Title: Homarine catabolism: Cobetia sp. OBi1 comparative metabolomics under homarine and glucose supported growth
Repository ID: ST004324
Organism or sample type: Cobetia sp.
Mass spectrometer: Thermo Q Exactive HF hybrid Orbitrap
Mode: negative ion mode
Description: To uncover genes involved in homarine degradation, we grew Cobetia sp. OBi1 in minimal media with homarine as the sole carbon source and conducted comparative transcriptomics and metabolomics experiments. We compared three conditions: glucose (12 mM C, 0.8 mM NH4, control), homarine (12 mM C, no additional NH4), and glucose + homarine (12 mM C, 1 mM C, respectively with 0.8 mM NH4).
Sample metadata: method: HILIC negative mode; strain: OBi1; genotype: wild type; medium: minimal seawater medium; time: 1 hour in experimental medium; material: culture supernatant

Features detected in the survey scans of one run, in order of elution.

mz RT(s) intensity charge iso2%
136.942 608 5.9e4 - -
136.936 609 1.1e5 - -
181.072 609 1.0e5 - -
212.016 609 6.8e4 - -
207.992 610 8.1e4 - -
217.035 611 3.3e5 - -
221.155 611 7.5e4 - -
200.997 611 6.8e4 - -
232.026 611 6.4e4 - -
135.035 611 5.6e4 - -
117.091 611 5.4e4 - -
111.937 612 1.0e5 - -
227.567 612 9.6e4 - -
93.017 612 7.2e4 - -
283.630 612 6.8e4 - -
170.996 612 6.2e4 - -
133.991 612 5.3e4 - -
139.051 613 6.1e4 - -
77.969 614 2.0e5 - -
314.931 614 5.5e4 - -
143.035 615 6.0e4 - -
142.040 615 5.7e4 - -
193.014 616 5.6e4 - -
65.997 617 2.4e5 - -
191.094 617 9.4e4 - -
140.046 617 8.6e4 - -
227.202 618 7.5e4 - -
175.061 619 3.8e5 - -
166.050 619 7.4e4 - -
200.058 619 6.7e4 - -
391.910 619 5.8e4 - -
203.093 620 1.2e5 - -
156.056 620 8.6e4 - -
191.057 620 8.6e4 - -
107.037 620 7.9e4 - -
239.105 620 6.2e4 - -
497.174 620 6.0e4 - -
312.173 620 6.0e4 - -
186.078 621 3.2e5 - -
66.009 621 2.5e5 - -
135.031 621 1.1e5 - -
69.008 621 1.1e5 - -
201.078 621 7.9e4 - -
111.019 622 1.4e5 - -
200.094 622 9.5e4 - -
104.024 622 8.1e4 - -
174.078 622 8.0e4 - -
164.083 622 7.9e4 - -
188.058 622 6.5e4 - -
158.072 622 5.6e4 - -
211.074 622 5.4e4 - -
567.013 623 6.5e4 - -
184.063 625 8.8e4 - -
211.281 625 8.6e4 - -
332.885 625 7.7e4 - -
114.935 625 6.9e4 - -
186.933 625 6.8e4 - -
156.062 625 5.5e4 - -
179.057 625 5.3e4 - -
358.882 625 6.4e4 - -
311.903 627 2.0e5 - -
136.942 627 6.3e4 - -
414.877 627 5.4e4 - -
257.013 629 2.9e5 - -
216.922 629 8.2e4 - -
192.030 629 6.4e4 - -
195.051 630 8.8e4 - -
177.041 630 7.8e4 - -
129.030 630 7.5e4 - -
200.997 630 5.9e4 - -
214.081 631 3.0e5 - -
133.040 633 1.4e5 - -
248.080 633 9.8e4 - -
174.078 633 7.3e4 - -
167.057 633 7.2e4 - -
172.007 633 5.4e4 - -
130.040 634 4.0e5 - -
133.051 634 3.0e5 - -
90.009 634 2.0e5 - -
146.072 634 1.9e5 - -
225.090 634 1.5e5 - -
216.089 634 1.5e5 - -
210.079 634 1.5e5 - -
137.035 634 1.3e5 - -
190.073 634 1.3e5 - -
201.078 634 1.1e5 - -
158.047 634 9.9e4 - -
142.040 634 9.2e4 - -
178.062 634 7.9e4 - -
156.056 634 7.3e4 - -
174.067 634 7.2e4 - -
228.089 634 7.0e4 - -
212.017 634 6.8e4 - -
61.017 635 9.1e4 - -
415.030 635 6.9e4 - -
204.089 635 6.6e4 - -
147.030 635 6.2e4 - -
76.987 636 1.0e5 - -
139.051 636 9.5e4 - -
138.030 636 6.9e4 - -
160.062 636 6.7e4 - -
98.035 636 5.7e4 - -
151.062 636 5.4e4 - -
194.940 637 3.9e5 - -
414.877 638 6.7e4 - -
234.933 638 1.5e5 - -
167.023 638 8.5e4 - -
358.882 638 6.0e4 - -
210.914 638 5.7e4 - -
212.874 639 9.0e4 - -
71.013 639 8.7e4 - -
123.497 639 5.5e4 - -
300.905 639 5.2e4 - -
212.133 640 7.9e4 - -
186.933 640 5.8e4 - -
120.019 641 5.5e4 - -
227.058 642 7.0e4 - -
173.962 642 6.2e4 - -
234.922 643 1.7e5 - -
293.892 643 1.1e5 - -
61.003 643 9.0e4 - -
227.202 643 6.0e4 - -
91.058 644 3.9e5 - -
176.083 646 5.3e4 - -
216.922 647 6.1e4 - -
155.946 648 3.3e5 1 -
65.997 648 2.1e5 - -
96.008 648 1.0e5 - -
98.035 648 7.7e4 - -
96.969 648 6.0e4 - -
156.943 649 2.4e5 - -
313.932 650 2.8e5 - -
122.035 650 2.6e5 - -
145.061 650 1.7e5 - -
95.975 650 1.6e5 - -
227.565 650 1.0e5 - -
567.012 650 9.4e4 - -
135.030 650 8.0e4 - -
228.089 650 8.0e4 - -
283.638 650 7.1e4 - -
203.057 650 6.0e4 - -
165.078 651 1.4e5 - -
312.900 651 1.1e5 - -
184.063 651 1.0e5 - -
156.056 651 8.6e4 - -
140.046 651 7.3e4 - -
116.034 651 5.5e4 - -
396.866 651 5.5e4 - -
283.630 651 5.5e4 - -
176.929 651 5.4e4 - -
78.966 651 1.8e5 - -
370.870 651 1.4e5 - -
116.025 651 1.1e5 - -
248.080 651 8.8e4 - -
288.910 651 6.0e4 - -
118.040 652 4.5e5 - -
148.051 652 4.5e5 - -
171.067 652 4.2e5 - -
157.051 652 4.1e5 - -
134.035 652 3.9e5 - -
133.051 652 3.1e5 - -
150.067 652 3.0e5 - -
107.043 652 2.9e5 - -
147.067 652 2.5e5 - -
202.074 652 1.9e5 - -
198.079 652 1.6e5 - -
133.040 652 1.6e5 - -
119.024 652 1.5e5 - -
119.061 652 1.1e5 - -
239.105 652 1.1e5 - -
196.063 652 9.2e4 - -
294.889 652 8.9e4 - -
146.055 652 8.4e4 - -
123.019 652 8.1e4 - -
242.997 652 7.7e4 - -
188.094 652 6.9e4 - -
491.032 652 6.2e4 - -
93.020 652 5.9e4 - -
230.105 652 5.4e4 - -
233.924 654 2.6e5 - -
136.936 654 1.2e5 - -
173.046 656 2.0e5 - -
525.008 656 1.1e5 - -
85.040 656 5.2e4 - -
373.024 657 2.6e5 1 -
174.962 657 1.5e5 - -
429.019 657 1.3e5 - -
129.091 657 1.0e5 - -
127.050 657 8.2e4 - -
214.081 658 3.4e5 - -
489.036 658 2.7e5 1 -
395.006 658 7.2e4 - -
61.027 658 6.9e4 - -
164.035 658 6.0e4 - -
63.991 658 5.6e4 - -
96.984 659 2.4e5 - -
191.057 659 1.3e5 - -
350.045 659 1.2e5 - -
204.089 659 7.3e4 - -
61.001 660 2.8e5 - -
